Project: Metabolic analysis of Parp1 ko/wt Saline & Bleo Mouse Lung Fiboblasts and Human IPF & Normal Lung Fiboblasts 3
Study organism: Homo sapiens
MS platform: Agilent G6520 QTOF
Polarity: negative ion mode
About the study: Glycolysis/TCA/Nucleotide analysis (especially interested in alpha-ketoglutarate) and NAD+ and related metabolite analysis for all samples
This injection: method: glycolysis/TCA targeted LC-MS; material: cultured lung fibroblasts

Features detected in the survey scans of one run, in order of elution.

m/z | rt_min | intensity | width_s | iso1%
347.009 | 1.52 | 8.7e2 | 21 | -
269.246 | 1.52 | 8.3e2 | 19 | -
884.007 | 1.52 | 8.2e2 | 24 | -
1036.054 | 1.52 | 4.9e2 | 43 | -
258.920 | 1.54 | 8.6e2 | 22 | -
858.975 | 1.54 | 6.8e2 | 37 | -
185.154 | 1.54 | 5.6e2 | 16 | -
181.002 | 1.57 | 6.0e2 | 13 | -
1006.975 | 1.57 | 5.2e2 | 22 | -
709.943 | 1.59 | 6.8e2 | 49 | -
223.026 | 1.61 | 8.7e2 | 11 | -
209.066 | 1.62 | 7.5e2 | 21 | -
239.059 | 1.62 | 6.9e2 | 9 | -
571.496 | 1.62 | 5.4e2 | 5 | -
115.040 | 1.62 | 5.2e2 | 8 | -
599.527 | 1.62 | 5.0e2 | 5 | -
158.083 | 1.62 | 5.0e2 | 13 | -
138.017 | 1.62 | 5.0e2 | 11 | -
158.124 | 1.62 | 4.9e2 | 7 | -
795.161 | 1.62 | 4.9e2 | 5 | -
165.039 | 1.64 | 6.3e2 | 8 | -
130.086 | 1.64 | 5.9e2 | 46 | -
194.056 | 1.64 | 5.1e2 | 9 | -
223.022 | 1.66 | 1.1e3 | 21 | -
269.244 | 1.66 | 8.8e2 | 12 | -
305.017 | 1.66 | 8.5e2 | 10 | -
924.046 | 1.66 | 5.8e2 | 9 | -
469.941 | 1.66 | 5.7e2 | 20 | -
303.231 | 1.66 | 5.4e2 | 23 | -
249.974 | 1.66 | 5.3e2 | 56 | -
393.275 | 1.67 | 1.1e3 | 5 | -
177.042 | 1.67 | 9.8e2 | 14 | -
603.962 | 1.67 | 8.5e2 | 19 | -
305.247 | 1.67 | 7.9e2 | 35 | -
994.024 | 1.67 | 6.5e2 | 54 | -
113.021 | 1.67 | 6.3e2 | 20 | -
968.990 | 1.67 | 5.8e2 | 8 | -
176.992 | 1.69 | 1.1e3 | 7 | -
271.085 | 1.69 | 9.8e2 | 16 | -
439.298 | 1.69 | 6.5e2 | 7 | -
963.000 | 1.69 | 5.0e2 | 11 | -
176.988 | 1.71 | 8.1e2 | 8 | -
298.997 | 1.72 | 8.2e2 | 11 | -
225.074 | 1.72 | 7.8e2 | 17 | -
232.927 | 1.72 | 6.4e2 | 9 | -
121.035 | 1.74 | 9.2e2 | 4 | -
316.064 | 1.74 | 8.8e2 | 22 | -
177.037 | 1.74 | 8.7e2 | 5 | -
388.131 | 1.76 | 1.1e3 | 12 | 32
132.896 | 1.76 | 1.0e3 | 6 | -
255.824 | 1.76 | 5.8e2 | 14 | -
347.085 | 1.77 | 6.9e2 | 10 | -
515.277 | 1.77 | 6.0e2 | 11 | -
192.069 | 1.77 | 5.9e2 | 30 | -
502.246 | 1.77 | 5.8e2 | 9 | -
635.350 | 1.77 | 5.3e2 | 5 | -
257.816 | 1.79 | 5.8e2 | 12 | -
679.374 | 1.79 | 5.2e2 | 9 | -
195.032 | 1.80 | 9.3e2 | 20 | -
276.047 | 1.80 | 8.2e2 | 10 | -
661.370 | 1.80 | 8.0e2 | 18 | -
329.094 | 1.80 | 7.6e2 | 21 | -
270.938 | 1.80 | 5.7e2 | 18 | -
529.284 | 1.80 | 5.7e2 | 9 | -
191.021 | 1.80 | 5.0e2 | 7 | -
339.028 | 1.82 | 8.1e2 | 12 | -
486.248 | 1.82 | 6.3e2 | 14 | -
160.841 | 1.82 | 6.2e2 | 19 | -
1063.019 | 1.82 | 5.9e2 | 26 | -
286.103 | 1.82 | 5.8e2 | 15 | -
423.093 | 1.84 | 1.1e3 | 16 | 36
232.924 | 1.84 | 1.1e3 | 18 | -
299.002 | 1.84 | 5.9e2 | 8 | -
286.907 | 1.84 | 5.5e2 | 9 | -
162.837 | 1.84 | 5.3e2 | 7 | -
277.047 | 1.84 | 5.0e2 | 8 | -
195.810 | 1.85 | 9.0e2 | 32 | -
663.350 | 1.85 | 7.6e2 | 21 | -
472.245 | 1.85 | 6.0e2 | 12 | -
422.109 | 1.85 | 6.0e2 | 13 | -
211.064 | 1.85 | 5.5e2 | 15 | -
121.029 | 1.87 | 1.1e3 | 14 | -
325.019 | 1.87 | 1.1e3 | 8 | -
276.050 | 1.87 | 7.3e2 | 32 | -
470.253 | 1.89 | 1.0e3 | 33 | -
487.284 | 1.89 | 9.4e2 | 15 | -
177.038 | 1.89 | 8.0e2 | 21 | -
515.282 | 1.89 | 6.8e2 | 9 | -
199.169 | 1.89 | 6.4e2 | 44 | -
251.037 | 1.89 | 6.1e2 | 13 | -
607.377 | 1.89 | 5.4e2 | 16 | -
262.064 | 1.89 | 5.3e2 | 10 | -
250.978 | 1.90 | 7.1e2 | 7 | -
513.295 | 1.90 | 6.6e2 | 32 | -
162.839 | 1.90 | 6.2e2 | 8 | -
137.892 | 1.90 | 5.5e2 | 15 | -
503.269 | 1.90 | 4.9e2 | 21 | -
197.807 | 1.92 | 1.1e3 | 19 | -
389.290 | 1.94 | 6.0e2 | 5 | -
199.802 | 1.94 | 5.7e2 | 8 | -
958.237 | 1.95 | 8.0e2 | 6 | -
1080.008 | 1.95 | 6.7e2 | 33 | -
132.899 | 1.95 | 6.3e2 | 10 | -
600.529 | 1.97 | 1.1e3 | 27 | -
683.582 | 1.97 | 9.0e2 | 28 | -
136.932 | 1.97 | 7.8e2 | 4 | -
659.535 | 1.99 | 1.0e3 | 27 | -
187.094 | 1.99 | 5.4e2 | 22 | -
706.562 | 1.99 | 5.0e2 | 23 | -
422.153 | 2.00 | 6.3e2 | 8 | -
173.957 | 2.00 | 6.1e2 | 31 | -
621.322 | 2.00 | 5.8e2 | 15 | -
240.057 | 2.04 | 9.4e2 | 12 | -
602.522 | 2.04 | 7.0e2 | 8 | -
396.345 | 2.04 | 6.3e2 | 7 | -
116.073 | 2.04 | 5.3e2 | 55 | -
727.604 | 2.05 | 1.1e3 | 29 | -
224.029 | 2.05 | 8.5e2 | 9 | -
572.491 | 2.05 | 6.5e2 | 13 | -
405.305 | 2.05 | 5.7e2 | 27 | -
573.495 | 2.07 | 6.4e2 | 25 | -
651.603 | 2.07 | 5.3e2 | 22 | -
675.532 | 2.09 | 7.9e2 | 24 | 49
409.287 | 2.09 | 5.8e2 | 14 | -
367.342 | 2.09 | 5.0e2 | 11 | -
113.021 | 2.10 | 7.5e2 | 23 | -
728.607 | 2.10 | 7.2e2 | 28 | -
572.500 | 2.10 | 6.3e2 | 26 | -
243.178 | 2.10 | 6.1e2 | 12 | -
186.973 | 2.10 | 5.8e2 | 28 | -
387.017 | 2.10 | 5.0e2 | 11 | -
395.276 | 2.12 | 1.1e3 | 13 | -
305.019 | 2.12 | 1.0e3 | 23 | -
305.243 | 2.12 | 7.9e2 | 9 | -
142.021 | 2.12 | 7.9e2 | 10 | -
347.009 | 2.12 | 7.7e2 | 6 | -
629.556 | 2.12 | 6.6e2 | 24 | -
345.009 | 2.12 | 6.6e2 | 6 | -
621.312 | 2.12 | 5.9e2 | 5 | -
185.153 | 2.12 | 5.1e2 | 19 | -
195.026 | 2.14 | 5.8e2 | 15 | -
269.243 | 2.14 | 5.6e2 | 22 | -
174.989 | 2.15 | 6.1e2 | 23 | -
186.976 | 2.15 | 5.4e2 | 12 | -
417.075 | 2.17 | 5.0e2 | 14 | -
386.819 | 2.19 | 5.7e2 | 11 | -
208.070 | 2.19 | 5.5e2 | 10 | -
176.988 | 2.20 | 7.2e2 | 8 | -
271.087 | 2.20 | 5.0e2 | 11 | -
351.231 | 2.22 | 1.1e3 | 30 | 33
395.271 | 2.22 | 1.0e3 | 7 | -
595.538 | 2.22 | 5.0e2 | 13 | -
623.571 | 2.24 | 9.0e2 | 29 | 52
352.855 | 2.24 | 5.9e2 | 22 | -
187.097 | 2.24 | 5.8e2 | 55 | -
389.290 | 2.25 | 9.6e2 | 22 | -
171.101 | 2.27 | 1.1e3 | 53 | -
243.183 | 2.27 | 6.8e2 | 11 | -
428.346 | 2.27 | 6.3e2 | 13 | -
158.125 | 2.27 | 5.3e2 | 23 | -
347.008 | 2.29 | 7.6e2 | 20 | -
409.298 | 2.29 | 7.0e2 | 11 | -
235.176 | 2.29 | 6.2e2 | 7 | -
1046.012 | 2.29 | 5.5e2 | 24 | -
595.545 | 2.29 | 5.0e2 | 10 | -
445.201 | 2.30 | 9.0e2 | 17 | -
388.823 | 2.32 | 6.6e2 | 18 | -
440.299 | 2.32 | 5.0e2 | 8 | -
225.026 | 2.34 | 1.0e3 | 7 | -
176.993 | 2.34 | 9.5e2 | 7 | -
340.993 | 2.34 | 5.0e2 | 13 | -
371.065 | 2.35 | 6.8e2 | 8 | -
386.824 | 2.35 | 6.0e2 | 10 | -
258.917 | 2.35 | 5.9e2 | 14 | -
609.953 | 2.35 | 5.8e2 | 8 | -
158.084 | 2.37 | 6.5e2 | 33 | -
877.003 | 2.37 | 5.5e2 | 15 | -
354.858 | 2.38 | 6.5e2 | 17 | -
189.008 | 2.42 | 5.0e2 | 16 | -
423.151 | 2.43 | 1.1e3 | 11 | -
392.825 | 2.43 | 7.3e2 | 10 | -
386.830 | 2.43 | 6.7e2 | 8 | -
994.024 | 2.43 | 6.2e2 | 21 | -
719.148 | 2.43 | 6.0e2 | 8 | -
730.000 | 2.43 | 5.8e2 | 9 | -
942.005 | 2.43 | 5.7e2 | 28 | -
655.987 | 2.43 | 5.5e2 | 11 | -
1015.978 | 2.43 | 5.1e2 | 15 | -
136.970 | 2.45 | 5.1e2 | 11 | -
390.827 | 2.47 | 1.1e3 | 12 | -
999.018 | 2.47 | 1.0e3 | 60 | -
424.792 | 2.47 | 1.0e3 | 8 | -
840.001 | 2.48 | 9.3e2 | 15 | -
197.062 | 2.48 | 5.5e2 | 13 | -
503.965 | 2.48 | 5.3e2 | 22 | -
112.986 | 2.48 | 5.0e2 | 25 | -
1009.002 | 2.48 | 4.9e2 | 17 | -
469.942 | 2.50 | 1.1e3 | 17 | -
481.963 | 2.50 | 1.1e3 | 26 | -
303.231 | 2.50 | 9.3e2 | 19 | -
